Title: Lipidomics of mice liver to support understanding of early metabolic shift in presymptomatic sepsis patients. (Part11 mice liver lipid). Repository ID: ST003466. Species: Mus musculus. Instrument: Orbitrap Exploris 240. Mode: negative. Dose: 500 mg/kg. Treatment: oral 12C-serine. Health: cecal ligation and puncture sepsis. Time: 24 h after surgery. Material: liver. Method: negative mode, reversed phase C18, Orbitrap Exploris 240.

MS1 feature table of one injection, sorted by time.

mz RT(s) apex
874.504 505 2.4e5
504.134 505 1.5e5
749.441 505 1.4e5
885.449 505 1.3e5
952.483 505 1.1e5
1136.414 505 1.1e5
748.309 505 1.1e5
741.439 505 9.2e4
884.563 505 8.3e4
931.448 505 8.1e4
927.456 505 7.7e4
990.479 505 6.0e4
859.529 505 5.4e4
752.304 505 5.1e4
854.509 506 2.6e5
1068.426 506 2.0e5
800.481 506 1.6e5
954.440 506 1.3e5
922.442 506 1.3e5
803.518 506 1.2e5
999.437 506 1.1e5
889.454 506 1.1e5
887.466 506 9.5e4
996.430 506 9.4e4
741.596 506 8.5e4
958.442 506 6.8e4
1084.399 506 6.2e4
1012.471 506 5.3e4
920.496 506 5.0e4
944.422 507 9.4e4
774.535 507 8.2e4
1012.408 507 7.9e4
960.456 507 7.4e4
1052.449 507 6.5e4
1032.455 507 6.0e4
1130.397 507 5.7e4
312.172 507 5.0e4
1000.439 507 2.8e5
928.439 507 1.6e5
892.472 507 1.4e5
922.492 507 1.4e5
970.481 507 1.3e5
945.493 507 1.2e5
923.582 507 6.2e4
1061.406 507 6.2e4
750.445 507 6.2e4
1204.401 507 6.0e4
1064.416 507 5.5e4
514.164 507 5.2e4
953.484 507 4.9e4
1074.443 508 1.1e5
984.460 508 7.5e4
1019.421 508 5.6e4
935.462 508 5.2e4
1018.417 508 5.2e4
851.627 509 7.5e4
1058.399 509 6.0e4
300.013 509 5.6e4
492.109 509 1.3e5
396.000 509 6.1e4
773.531 510 2.2e5
607.328 510 2.2e5
308.908 510 1.0e5
494.106 511 1.1e5
200.859 511 1.1e5
252.927 511 5.3e4
207.837 511 2.7e5
209.834 511 9.8e4
212.911 511 8.4e4
259.816 511 5.6e4
204.957 511 5.4e4
255.822 512 1.5e5
866.591 512 1.0e5
310.931 517 1.7e5
232.915 517 6.6e4
288.936 517 2.1e5
257.819 518 1.4e5
322.887 518 5.2e4
814.588 519 5.1e4
878.591 519 2.1e5
832.510 519 1.9e5
372.901 519 1.8e5
894.482 519 1.3e5
434.872 519 1.0e5
962.468 519 1.0e5
748.528 519 6.0e4
220.814 520 8.1e4
228.846 520 8.0e4
242.898 520 6.7e4
223.840 521 6.6e4
752.523 521 2.3e5
299.866 521 5.3e4
300.902 522 5.3e4
508.876 523 1.2e5
638.834 523 7.7e4
709.551 524 9.2e4
218.817 525 7.7e4
303.939 525 7.3e4
344.885 525 4.9e4
297.869 525 4.9e4
884.562 526 2.4e5
946.533 526 1.2e5
834.524 526 8.9e4
806.546 526 6.7e4
896.497 526 5.5e4
952.549 527 7.3e4
1014.520 527 8.2e4
913.581 528 1.0e5
321.904 529 8.0e4
887.565 529 2.5e5
440.889 529 2.1e5
502.859 529 1.1e5
430.859 529 5.9e4
316.887 529 5.4e4
226.966 531 7.4e4
774.325 531 1.6e5
200.859 531 7.1e4
702.506 531 6.3e4
310.870 531 5.3e4
778.321 533 5.5e4
842.591 533 2.0e5
294.885 533 1.1e5
784.353 533 9.0e4
576.863 533 7.1e4
790.499 534 2.6e5
775.458 534 1.7e5
771.484 534 9.3e4
703.498 534 7.3e4
777.325 534 6.7e4
920.456 535 1.0e5
780.471 535 5.3e4
378.858 535 4.9e4
852.470 535 1.5e5
858.486 535 9.4e4
791.503 537 1.2e5
905.555 537 4.9e4
1067.515 537 6.2e4
1082.490 537 6.2e4
299.919 537 5.8e4
1144.526 538 1.8e5
962.553 538 1.6e5
931.558 538 1.4e5
964.565 538 7.3e4
371.041 538 5.2e4
1161.504 538 5.2e4
788.580 539 1.7e5
843.590 539 1.5e5
1082.554 539 1.3e5
937.553 539 1.2e5
467.190 539 7.8e4
1134.500 539 7.4e4
922.577 539 7.0e4
203.082 539 6.8e4
1092.510 539 5.9e4
1274.481 539 5.7e4
460.104 539 5.6e4
417.207 539 5.5e4
1026.525 539 9.1e4
1004.537 539 8.9e4
1139.511 539 8.8e4
203.074 539 7.6e4
988.507 539 5.2e4
252.997 540 2.8e5
930.554 540 2.5e5
1206.496 540 1.4e5
1066.511 540 1.2e5
1030.539 540 1.1e5
1212.513 540 9.6e4
993.574 540 9.3e4
1060.560 540 7.9e4
1012.571 540 7.8e4
300.013 540 6.6e4
1069.515 540 6.5e4
201.071 540 6.2e4
1015.511 540 5.2e4
1162.501 540 5.0e4
254.957 541 1.6e5
203.087 541 1.3e5
1078.543 541 1.0e5
1093.519 541 7.7e4
1020.519 541 6.6e4
1098.526 541 5.5e4
1138.508 541 1.5e5
998.526 541 1.3e5
938.550 541 1.0e5
1028.520 541 6.4e4
1027.526 541 6.1e4
1025.535 541 5.6e4
1137.504 541 5.2e4
936.550 542 2.0e5
895.582 542 1.6e5
491.359 542 1.5e5
882.480 542 1.1e5
878.480 542 9.1e4
347.020 542 7.8e4
1213.516 542 6.8e4
1108.552 542 6.6e4
1160.497 542 6.2e4
950.468 542 5.8e4
1006.537 542 5.1e4
